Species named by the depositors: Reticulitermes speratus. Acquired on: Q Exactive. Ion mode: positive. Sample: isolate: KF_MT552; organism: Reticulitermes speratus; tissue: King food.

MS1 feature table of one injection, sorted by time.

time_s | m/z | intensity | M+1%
1863 | 780.5546 | 9.8e4 | -
1865 | 229.1434 | 4.7e4 | -
1865 | 287.2003 | 4.5e4 | -
1867 | 861.5491 | 7.4e4 | -
1867 | 601.5199 | 5.8e4 | -
1867 | 402.2486 | 4.1e4 | -
1869 | 883.5309 | 1.8e5 | 45
1869 | 251.1277 | 5.5e4 | -
1869 | 287.1711 | 4.0e4 | -
1871 | 492.2808 | 7.7e4 | -
1871 | 723.5419 | 5.9e4 | -
1871 | 304.2023 | 5.9e4 | -
1871 | 447.3471 | 4.6e4 | -
1871 | 520.2752 | 4.1e4 | -
1871 | 364.2330 | 4.0e4 | -
1873 | 738.4853 | 9.1e4 | 59
1873 | 287.2381 | 8.1e4 | -
1873 | 706.5382 | 5.5e4 | -
1873 | 253.1434 | 3.9e4 | -
1875 | 388.2327 | 5.5e4 | -
1875 | 390.2487 | 4.5e4 | -
1877 | 304.2998 | 1.2e5 | -
1877 | 396.2231 | 4.4e4 | -
1877 | 462.2336 | 4.0e4 | -
1879 | 220.0393 | 2.2e5 | -
1879 | 350.9822 | 1.4e5 | -
1879 | 696.5416 | 1.3e5 | 63
1879 | 373.9628 | 1.3e5 | -
1879 | 364.9862 | 1.1e5 | -
1879 | 392.9938 | 1.1e5 | -
1879 | 304.3144 | 7.8e4 | -
1879 | 281.0998 | 7.3e4 | -
1879 | 276.1211 | 6.0e4 | -
1879 | 478.2651 | 5.8e4 | -
1879 | 450.2336 | 4.8e4 | -
1879 | 612.5932 | 4.6e4 | -
1883 | 304.1856 | 1.3e5 | -
1883 | 360.9907 | 7.1e4 | -
1885 | 810.5286 | 1.9e5 | 49
1887 | 409.3832 | 8.8e4 | -
1887 | 490.4620 | 5.8e4 | -
1887 | 418.2071 | 4.5e4 | -
1889 | 780.5535 | 3.9e4 | -
1891 | 642.6024 | 4.9e4 | -
1891 | 631.5180 | 4.8e4 | -
1891 | 740.5229 | 4.7e4 | -
1893 | 688.4918 | 1.2e5 | 55
1893 | 730.5383 | 7.0e4 | 62
1893 | 1226.8077 | 5.1e4 | -
1895 | 786.5290 | 8.4e4 | 56
1895 | 924.2697 | 6.7e4 | 83
1899 | 706.5385 | 1.8e5 | 69
1899 | 371.1680 | 4.3e4 | -
1899 | 688.2011 | 4.2e4 | -
1900 | 714.5078 | 1.8e5 | -
1900 | 297.0827 | 5.2e4 | -
1900 | 316.1754 | 4.8e4 | -
1904 | 287.2371 | 7.8e4 | -
1904 | 665.4994 | 5.2e4 | -
1904 | 787.5602 | 4.9e4 | -
1904 | 364.2331 | 4.0e4 | -
1906 | 804.5518 | 1.9e5 | 53
1906 | 676.4911 | 1.4e5 | 53
1906 | 304.3100 | 1.3e5 | -
1906 | 502.4469 | 4.7e4 | -
1906 | 508.2752 | 3.9e4 | -
1908 | 808.5849 | 1.3e5 | 63
1908 | 758.5695 | 6.0e4 | -
1908 | 941.5443 | 4.0e4 | -
1908 | 350.2171 | 4.0e4 | -
1910 | 538.5560 | 1.1e5 | 41
1910 | 287.2379 | 7.5e4 | -
1910 | 287.1678 | 5.0e4 | -
1910 | 477.3921 | 4.0e4 | -
1912 | 832.2410 | 8.1e4 | -
1912 | 394.2435 | 5.1e4 | -
1912 | 304.2922 | 4.5e4 | -
1912 | 335.2218 | 4.0e4 | -
1913 | 1210.8137 | 1.8e5 | 100
1913 | 715.5110 | 6.9e4 | -
1913 | 432.2229 | 4.2e4 | -
1913 | 388.1964 | 4.0e4 | -
1915 | 306.1902 | 5.7e4 | -
1917 | 304.1853 | 9.2e4 | -
1919 | 540.4629 | 6.5e4 | -
1919 | 754.5354 | 5.1e4 | -
1921 | 702.5073 | 1.9e5 | 47
1921 | 568.5661 | 1.1e5 | -
1923 | 734.5607 | 1.3e5 | -
1923 | 680.5458 | 1.2e5 | -
1923 | 393.0657 | 3.9e4 | -
1925 | 698.5571 | 6.9e4 | -
1925 | 227.2005 | 5.4e4 | -
1927 | 1210.8142 | 2.2e5 | 96
1927 | 348.1655 | 7.3e4 | -
1927 | 420.2226 | 6.1e4 | -
1927 | 385.2204 | 4.5e4 | -
1927 | 269.1748 | 4.4e4 | -
1929 | 317.1498 | 1.7e5 | -
1929 | 764.5215 | 1.5e5 | 61
